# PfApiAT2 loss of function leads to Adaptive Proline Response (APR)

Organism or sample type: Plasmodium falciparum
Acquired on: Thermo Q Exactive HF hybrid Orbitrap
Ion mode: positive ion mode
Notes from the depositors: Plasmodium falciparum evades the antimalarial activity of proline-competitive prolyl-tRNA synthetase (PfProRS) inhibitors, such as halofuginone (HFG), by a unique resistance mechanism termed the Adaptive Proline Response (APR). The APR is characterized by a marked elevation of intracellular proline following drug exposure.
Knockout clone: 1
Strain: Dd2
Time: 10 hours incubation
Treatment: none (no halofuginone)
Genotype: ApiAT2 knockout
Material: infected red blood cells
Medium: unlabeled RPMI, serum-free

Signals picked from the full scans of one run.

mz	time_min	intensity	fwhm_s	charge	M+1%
182.985	8.18	1.3e6	9	-	-
84.044	8.18	9.3e5	3	-	-
101.071	8.18	5.6e5	4	-	-
186.213	8.18	3.6e5	5	-	-
151.048	8.18	1.9e6	4	1	6
230.113	8.18	1.3e6	3	-	-
152.032	8.19	1.3e6	4	1	6
160.034	8.19	1.3e6	1	-	-
316.150	8.20	7.5e5	3	1	17
186.036	8.20	4.1e5	4	-	-
200.128	8.20	3.1e5	3	-	-
191.040	8.20	1.7e6	6	1	6
205.082	8.21	1.4e6	5	1	8
214.081	8.21	2.6e5	2	-	-
134.045	8.21	1.1e6	17	-	-
207.014	8.21	1.0e6	6	-	-
227.064	8.21	3.5e5	5	-	-
88.039	8.21	3.5e5	16	-	-
186.213	8.21	3.2e5	7	-	-
222.988	8.21	3.4e5	4	-	-
187.071	8.22	3.2e5	3	-	-
76.076	8.22	3.2e5	3	-	-
127.050	8.22	2.9e5	3	-	-
214.079	8.23	3.2e5	7	-	-
158.922	8.24	2.8e5	9	-	-
258.011	8.25	4.6e5	3	-	-
365.066	8.25	3.9e5	3	-	-
332.075	8.25	3.2e5	4	-	-
335.313	8.25	1.5e6	21	-	-
313.053	8.25	7.8e5	3	-	-
422.098	8.25	4.7e5	2	-	-
191.982	8.25	4.6e5	3	-	-
354.168	8.25	3.3e5	7	-	-
450.098	8.25	3.1e5	2	-	-
417.037	8.25	2.8e5	2	-	-
142.948	8.26	1.1e6	5	-	-
444.080	8.26	6.1e5	2	-	-
446.080	8.26	3.4e5	3	-	-
307.034	8.26	3.2e5	2	-	-
315.053	8.26	2.8e5	3	-	-
